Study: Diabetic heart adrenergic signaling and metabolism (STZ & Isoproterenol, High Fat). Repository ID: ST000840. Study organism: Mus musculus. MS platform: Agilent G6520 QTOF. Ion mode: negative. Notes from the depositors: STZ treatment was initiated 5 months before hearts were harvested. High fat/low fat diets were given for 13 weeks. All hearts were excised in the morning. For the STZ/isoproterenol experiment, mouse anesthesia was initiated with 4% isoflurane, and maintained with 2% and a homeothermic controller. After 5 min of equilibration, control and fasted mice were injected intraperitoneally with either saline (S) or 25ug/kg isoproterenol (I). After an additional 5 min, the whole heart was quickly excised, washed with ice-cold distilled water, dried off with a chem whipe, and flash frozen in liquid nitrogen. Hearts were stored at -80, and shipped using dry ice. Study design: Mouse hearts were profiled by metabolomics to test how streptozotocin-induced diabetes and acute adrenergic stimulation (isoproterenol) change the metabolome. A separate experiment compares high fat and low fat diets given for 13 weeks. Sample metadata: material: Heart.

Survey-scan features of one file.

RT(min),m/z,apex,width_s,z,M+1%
20.15,194.910,3.4e3,9,-,-
20.20,234.924,6.7e3,172,-,-
20.25,286.913,2.0e4,171,-,-
20.28,208.936,1.2e4,173,-,-
20.32,232.926,4.6e4,173,-,-
20.38,293.892,1.9e3,140,-,-
20.40,268.903,2.1e3,168,-,-
20.43,210.933,5.7e3,173,-,-
20.45,364.891,4.7e3,172,1,26
20.47,247.046,1.7e3,95,-,-
20.50,310.904,5.1e3,152,-,-
20.52,233.926,8.5e3,173,-,-
20.60,289.911,2.0e3,71,-,-
20.63,362.052,3.4e4,10,1,14
20.63,384.035,3.7e3,9,1,19
20.72,207.071,3.3e3,128,-,-
20.72,350.863,2.2e3,25,-,-
20.72,273.885,1.8e3,20,-,-
20.73,116.930,2.9e3,19,-,-
20.75,134.896,5.1e3,17,1,12
20.75,176.898,3.1e3,17,-,-
20.75,274.883,2.6e3,147,-,-
20.75,195.907,2.5e3,19,-,-
20.77,194.908,1.4e4,22,-,-
20.77,272.885,7.6e3,24,-,-
20.77,196.905,3.3e3,147,-,-
20.77,289.911,1.7e3,69,-,-
20.91,116.962,1.9e3,11,-,-
21.05,122.969,2.0e3,411,-,-
21.05,156.947,1.7e3,111,-,-
21.06,259.922,1.6e3,57,-,-
21.10,292.893,7.9e3,174,-,-
21.15,370.870,1.7e3,141,-,-
21.18,275.220,2.2e3,12,-,-
21.20,209.935,1.6e3,48,-,-
21.26,294.891,1.6e3,137,-,-
21.41,297.002,4.0e3,8,-,-
21.43,275.019,2.2e4,9,1,7
21.56,116.963,1.8e3,12,-,-
21.73,116.962,2.1e3,46,-,-
21.76,742.068,2.6e4,11,1,27
21.76,764.050,6.6e3,11,1,25
21.78,620.021,1.8e4,11,1,20
21.79,129.021,2.4e3,12,-,-
21.81,191.021,7.6e4,9,1,8
21.81,197.041,4.1e4,9,-,-
21.81,111.010,1.7e4,9,1,9
21.81,378.992,1.2e4,11,1,15
21.81,301.015,9.3e3,9,-,-
21.81,293.999,4.0e3,10,-,-
21.81,377.995,3.9e3,9,-,-
21.81,411.079,3.4e3,9,-,-
21.81,456.970,2.2e3,11,1,22
21.81,300.018,2.1e3,10,-,-
21.81,417.101,1.9e3,10,-,-
21.83,372.973,2.4e4,11,1,21
21.83,294.995,1.5e4,11,1,16
21.83,116.027,7.9e3,9,-,-
21.83,450.949,4.0e3,9,1,27
21.83,134.040,1.8e3,12,-,-
21.84,371.976,5.8e3,11,-,-
21.84,450.951,3.8e3,11,-,-
21.98,194.913,4.4e3,23,-,-
21.98,366.891,2.0e3,17,-,-
22.06,196.977,2.0e3,6,-,-
22.19,294.892,1.7e3,49,-,-
22.44,330.920,1.7e3,94,1,29
22.46,293.892,1.8e3,124,-,-
22.52,194.917,3.6e3,28,-,-
22.59,166.976,5.3e3,10,-,-
22.59,324.937,3.4e3,8,-,-
22.59,148.965,1.7e3,9,-,-
22.61,322.931,4.7e3,10,1,20
22.61,168.983,3.9e3,8,-,-
22.61,400.908,2.4e3,8,-,-
22.61,244.953,2.1e3,10,-,-
22.61,226.943,2.0e3,8,-,-
22.62,78.961,3.8e3,10,-,-
22.62,402.914,1.9e3,8,-,-
22.94,311.907,1.6e3,69,-,-
22.99,461.273,2.0e3,63,-,-
23.10,156.948,2.5e3,263,-,-
23.24,259.923,2.1e3,159,-,-
23.29,194.920,3.4e3,7,-,-
23.30,426.023,3.2e4,10,1,14
23.30,448.005,3.7e3,11,1,21
23.43,194.917,3.3e3,9,-,-
23.48,345.010,4.7e3,11,-,-
23.50,338.990,7.6e3,11,1,6
23.50,360.973,1.6e3,9,-,-
23.82,397.866,1.8e3,143,-,-
23.92,287.913,2.7e3,54,-,-
24.20,194.925,2.8e3,9,-,-
24.20,338.898,2.0e3,133,-,-
24.40,293.893,1.8e3,35,-,-
24.48,464.001,3.1e3,12,1,20
24.50,442.018,2.0e4,12,1,14
24.50,396.866,5.4e3,267,-,-
24.51,474.844,2.8e3,145,-,-
24.51,414.550,2.0e3,13,2,34
24.55,352.859,1.7e3,181,-,-
24.55,534.810,1.7e3,66,1,53
24.56,808.118,3.2e4,12,1,31
24.56,830.100,4.8e3,14,1,39
24.58,403.557,2.0e4,12,2,29
24.60,263.007,5.6e3,29,-,-
24.86,194.928,2.7e3,12,-,-
24.86,311.909,1.6e3,107,-,-
24.93,314.907,1.7e3,129,-,-
24.94,461.275,1.7e3,73,-,-
25.04,194.925,2.7e3,8,-,-
25.11,233.045,1.7e3,31,-,-
25.19,371.540,3.3e3,11,2,27
25.21,744.083,6.0e3,11,1,26
25.21,116.963,2.3e3,76,-,-
25.24,980.016,9.6e4,498,1,22
25.26,966.000,2.3e3,532,-,-
25.31,335.904,2.9e3,254,-,-
25.44,274.885,1.7e3,7,-,-
25.46,311.908,1.7e3,86,-,-
25.61,330.920,1.7e3,193,-,-
25.64,173.959,3.9e3,329,-,-
25.67,293.892,1.8e3,112,-,-
25.69,259.923,2.3e3,151,-,-
25.74,172.959,3.0e4,509,-,-
25.76,338.898,2.1e3,100,1,25
25.79,154.949,2.0e4,479,-,-
25.84,174.957,3.4e3,483,-,-
25.84,194.929,2.8e3,13,-,-
25.84,260.921,1.9e3,117,-,-
25.84,397.867,1.9e3,121,-,-
25.87,314.908,1.9e3,80,-,-
25.96,136.938,6.5e3,467,-,-
25.96,337.900,2.6e3,277,-,-
25.99,352.860,1.7e3,89,-,-
26.00,155.948,2.6e3,313,-,-
26.04,258.923,1.1e4,433,-,-
26.05,230.918,1.6e3,26,-,-
26.09,336.900,1.0e4,277,-,-
26.09,257.926,3.1e3,313,-,-
26.09,274.883,2.1e3,57,-,-
26.15,440.874,2.0e3,258,-,-
26.17,194.928,2.7e3,7,-,-
26.25,366.890,2.0e3,131,-,-
26.27,312.909,4.1e3,280,-,-
26.39,501.278,1.7e3,4,-,-
26.40,287.914,2.8e3,184,-,-
26.40,448.269,1.6e3,20,-,-
26.40,488.276,1.6e3,9,-,-
26.42,416.269,1.8e3,11,-,-
26.42,477.275,1.6e3,9,-,-
26.45,432.268,3.3e3,17,-,-
26.47,473.285,2.3e3,51,-,-
26.49,475.301,2.3e3,27,-,-
26.49,637.357,2.2e3,28,-,-
26.49,574.313,1.7e3,14,-,-
26.49,446.269,1.7e3,29,-,-
26.50,607.383,3.7e3,27,-,-
26.50,619.345,2.1e3,27,-,-
26.50,515.287,2.0e3,40,-,-
26.50,689.364,1.9e3,22,1,58
26.50,664.355,1.6e3,12,-,-
26.50,490.301,1.6e3,20,-,-
26.52,390.253,2.3e3,14,-,-
26.52,645.354,2.1e3,12,1,61
26.52,618.347,1.8e3,26,-,-
26.54,671.344,2.1e3,25,1,62
26.54,683.355,1.9e3,17,-,-
26.54,462.274,1.9e3,20,-,-
26.54,711.354,1.8e3,17,-,-
26.54,644.358,1.7e3,24,-,-
26.54,685.358,1.6e3,20,-,-
26.54,529.295,1.6e3,11,-,-
26.54,665.348,1.6e3,15,-,-
26.54,684.349,1.6e3,14,-,-
26.55,643.363,3.5e3,24,-,-
26.55,661.371,2.8e3,23,-,-
26.55,416.273,2.5e3,46,-,-
26.55,697.356,2.5e3,20,-,-
26.55,682.359,2.1e3,14,-,-
26.55,713.355,1.9e3,11,1,72
26.55,698.360,1.8e3,16,-,-
26.55,608.371,1.8e3,8,-,-
26.55,691.368,1.7e3,23,-,-
26.55,681.358,1.7e3,12,-,-
26.55,609.352,1.7e3,41,-,-
26.55,725.379,1.6e3,13,-,-
26.57,617.350,3.2e3,32,-,-
26.57,635.360,3.1e3,39,1,51
26.57,591.338,2.4e3,40,-,-
26.57,671.352,2.0e3,8,-,-
26.57,645.360,2.0e3,18,-,-
26.57,657.350,1.8e3,19,-,-
26.57,656.344,1.8e3,7,-,-
26.57,757.398,1.6e3,21,1,64
26.59,503.281,2.7e3,52,-,-
26.59,701.379,2.6e3,17,-,-
26.59,700.377,2.4e3,12,-,-
26.59,715.370,1.7e3,24,-,-
26.59,739.374,1.7e3,21,1,69
